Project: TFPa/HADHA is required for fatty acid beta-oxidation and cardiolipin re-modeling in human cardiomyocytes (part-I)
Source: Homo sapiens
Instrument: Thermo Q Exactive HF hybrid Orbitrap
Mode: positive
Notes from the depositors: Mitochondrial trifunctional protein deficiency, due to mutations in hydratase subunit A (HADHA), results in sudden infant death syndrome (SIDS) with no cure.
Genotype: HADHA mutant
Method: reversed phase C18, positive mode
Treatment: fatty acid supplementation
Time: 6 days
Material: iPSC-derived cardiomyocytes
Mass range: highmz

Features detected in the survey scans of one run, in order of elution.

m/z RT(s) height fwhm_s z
1933.3967 367 1.8e5 4 1
1938.9087 367 1.7e5 3 1
1982.8966 367 1.6e5 1 1
1537.6085 367 1.4e5 3 1
1978.4085 367 1.4e5 1 -
1953.9069 367 1.3e5 2 1
1551.6262 367 1.3e5 3 1
1559.6144 367 1.3e5 3 1
1555.1319 367 1.2e5 3 -
1925.4029 367 1.2e5 4 1
1910.8922 367 1.2e5 3 2
1984.4036 367 1.1e5 2 1
1928.9093 367 9.5e4 4 1
1570.6027 367 8.9e4 2 2
1920.4080 367 8.8e4 4 1
1598.6169 367 8.7e4 2 1
1915.3949 367 8.2e4 4 -
1427.1038 367 8.0e4 3 1
1918.9027 367 7.9e4 4 -
1546.6215 367 7.6e4 2 -
1976.4159 367 6.7e4 2 -
1558.6200 367 5.9e4 7 -
1988.8959 367 5.9e4 2 -
1610.1048 367 1.8e5 2 1
1921.8911 367 1.2e5 4 2
1548.5981 367 1.1e5 2 1
1897.3830 367 8.8e4 2 1
1913.8949 367 7.9e4 2 1
1395.8684 367 6.8e4 4 1
1597.6136 367 5.3e4 2 -
1900.8847 367 5.1e4 3 -
1535.6058 367 4.2e4 3 -
1941.8885 367 8.2e4 3 1
1930.3912 367 6.6e4 2 2
1907.8701 367 5.3e4 3 2
1916.8966 367 5.1e4 3 -
1436.1033 367 3.9e4 4 1
1883.8823 367 3.5e4 2 -
1534.0790 368 3.8e5 3 1
1556.0610 368 2.0e5 2 1
1448.1054 368 1.0e5 5 1
1210.7347 368 7.8e4 6 1
1570.1011 368 7.1e4 6 -
1512.5990 368 5.4e4 2 1
1886.8809 368 4.7e4 3 -
1638.1706 368 4.2e4 1 -
1905.3862 368 3.6e4 2 -
1453.1219 368 7.7e4 4 1
1583.0856 368 7.2e4 1 -
1555.6320 368 4.7e4 2 -
1896.3873 368 4.6e4 2 -
1532.6077 368 4.4e4 2 -
1570.6241 368 4.1e4 2 -
1511.1803 368 3.8e4 2 -
1984.9198 368 3.7e4 1 -
1627.0800 368 3.3e4 4 -
1561.0929 369 1.6e5 6 -
1484.0622 369 2.1e5 3 1
1506.0446 369 1.5e5 2 1
1470.0862 369 6.5e4 3 -
1495.0903 369 4.5e4 4 -
1562.6291 369 4.3e4 2 -
1582.0709 369 6.5e4 3 1
1205.0397 369 3.1e5 2 1
1578.1370 369 1.2e5 3 1
1308.0804 369 9.6e4 2 1
1471.0859 369 5.9e4 3 -
1946.3945 369 5.4e4 4 -
1287.0991 369 4.0e4 1 -
1505.1046 369 3.8e4 2 -
1376.1409 370 3.8e5 3 1
1402.1583 370 3.5e5 3 1
1510.0679 370 2.4e5 2 1
1532.0639 370 1.4e5 2 1
1417.8064 370 1.4e5 2 1
1567.1830 370 1.4e5 4 -
1209.7312 370 1.2e5 6 -
1412.1763 370 9.5e4 1 1
1518.0844 370 9.3e4 2 -
1480.1402 370 8.0e4 4 1
1609.0987 370 6.5e4 2 -
1410.1594 370 5.5e4 2 1
1342.8808 370 4.9e4 3 -
1348.1114 370 4.6e4 2 -
1639.2817 370 3.5e4 3 -
1496.1023 370 2.7e5 2 1
1384.1448 370 1.1e5 2 1
1344.1666 370 1.1e5 2 -
1428.1783 370 8.1e4 2 1
1605.1615 370 7.1e4 2 -
1569.0954 370 6.6e4 3 -
1375.8214 370 3.6e5 4 1
1319.8573 370 3.2e5 4 1
1583.1842 370 2.9e5 3 -
1354.8948 370 2.3e5 4 1
1558.0685 370 2.0e5 3 1
1345.1642 370 1.7e5 2 1
1573.1566 370 1.4e5 5 1
1935.9000 370 1.2e5 2 -
1360.7008 370 1.0e5 2 -
1611.2421 370 9.7e4 3 -
1600.1925 370 7.6e4 3 -
1257.0702 370 7.5e4 3 1
1521.6105 370 6.1e4 3 -
1967.3839 370 6.0e4 3 -
1351.8104 370 5.1e4 4 -
1961.3848 370 4.6e4 2 -
1359.6017 370 4.6e4 2 -
1636.2523 370 4.5e4 2 -
1591.1774 371 2.6e5 7 -
1334.0832 371 2.4e5 3 1
1576.2126 371 1.4e5 3 -
1552.1897 371 1.4e5 2 -
1342.0967 371 1.3e5 3 1
1578.2288 371 1.2e5 3 1
1320.1177 371 1.0e5 3 -
1505.6107 371 8.3e4 3 -
1482.1279 371 7.9e4 4 1
1951.4016 371 6.0e4 3 -
1322.1245 371 5.1e4 3 -
1312.1104 372 2.2e5 3 1
1609.2004 372 1.1e5 3 -
1567.6340 372 7.5e4 4 -
1963.3846 372 5.7e4 6 -
1533.6110 372 2.2e5 4 1
1341.8780 372 2.1e5 4 -
1918.3990 372 2.0e5 5 -
1879.9006 372 1.8e5 3 2
1360.0012 372 1.6e5 3 -
1293.8396 372 1.3e5 5 1
1349.8074 372 1.1e5 5 1
1507.6257 372 1.1e5 4 1
1599.1721 372 1.0e5 4 -
1503.6159 372 1.0e5 4 -
1875.9024 372 9.8e4 4 2
1866.4009 372 5.6e4 4 -
1518.6162 373 3.9e5 4 1
1522.6190 373 3.3e5 4 1
1462.1201 373 3.2e5 4 1
1506.1451 373 3.1e5 4 1
1533.1312 373 2.9e5 4 -
1526.6134 373 2.7e5 4 1
1914.3988 373 2.5e5 5 -
1529.6066 373 2.3e5 5 1
1545.2099 373 2.2e5 6 -
1470.1269 373 1.9e5 4 1
1514.6131 373 1.8e5 4 1
1554.2414 373 1.7e5 3 1
1511.6256 373 1.6e5 4 1
1321.1191 373 1.3e5 4 -
1492.3527 373 1.2e5 3 1
1538.6080 373 1.1e5 6 -
1541.6104 373 1.0e5 6 -
1329.8795 373 6.7e4 4 -
1873.4068 373 6.5e4 4 1
1868.9059 373 5.7e4 3 1
1547.2350 373 9.5e4 3 -
1871.4111 373 7.0e4 3 -
1873.9123 374 5.7e4 3 2
1577.2650 374 2.9e5 2 1
1912.9078 374 2.8e5 5 1
1585.2684 374 2.7e5 3 -
1912.4063 374 2.5e5 5 1
1915.3985 374 2.0e5 5 1
1919.4021 374 1.9e5 5 1
1599.2395 374 1.5e5 3 1
1567.2030 374 7.0e4 2 -
1489.1360 374 6.0e4 2 1
1535.6245 375 2.2e5 5 1
1919.9023 375 1.9e5 5 1
1539.6266 375 1.4e5 5 1
1542.6120 375 1.2e5 6 1
1955.4423 375 7.0e4 3 -
1364.8807 375 3.4e4 4 -
1566.0826 375 1.7e5 4 1
1953.3964 375 9.5e4 3 1
1568.6319 375 5.0e4 4 -
1544.0958 375 4.2e5 7 -
1928.4017 375 1.6e5 4 1
1934.9057 375 1.6e5 5 -
1546.6166 375 1.4e5 3 1
1936.9083 375 1.3e5 4 1
1576.1627 375 1.3e5 3 1
1621.2312 375 1.2e5 3 1
1552.6403 375 1.0e5 2 1
1607.2447 375 1.0e5 3 1
1616.1914 375 1.0e5 4 1
1947.4131 375 1.0e5 2 1
1584.0888 375 8.7e4 2 1
1556.6460 375 8.7e4 4 -
1954.8986 375 8.5e4 3 1
1959.4386 375 8.2e4 2 1
1958.9139 375 7.4e4 2 1
1620.2307 375 6.9e4 3 -
1562.5953 375 5.7e4 2 -
1964.9355 375 5.6e4 2 -
1569.6155 375 5.0e4 3 1
1574.6351 375 4.7e4 4 2
1985.9020 375 4.6e4 3 1
1576.6574 375 4.6e4 2 2
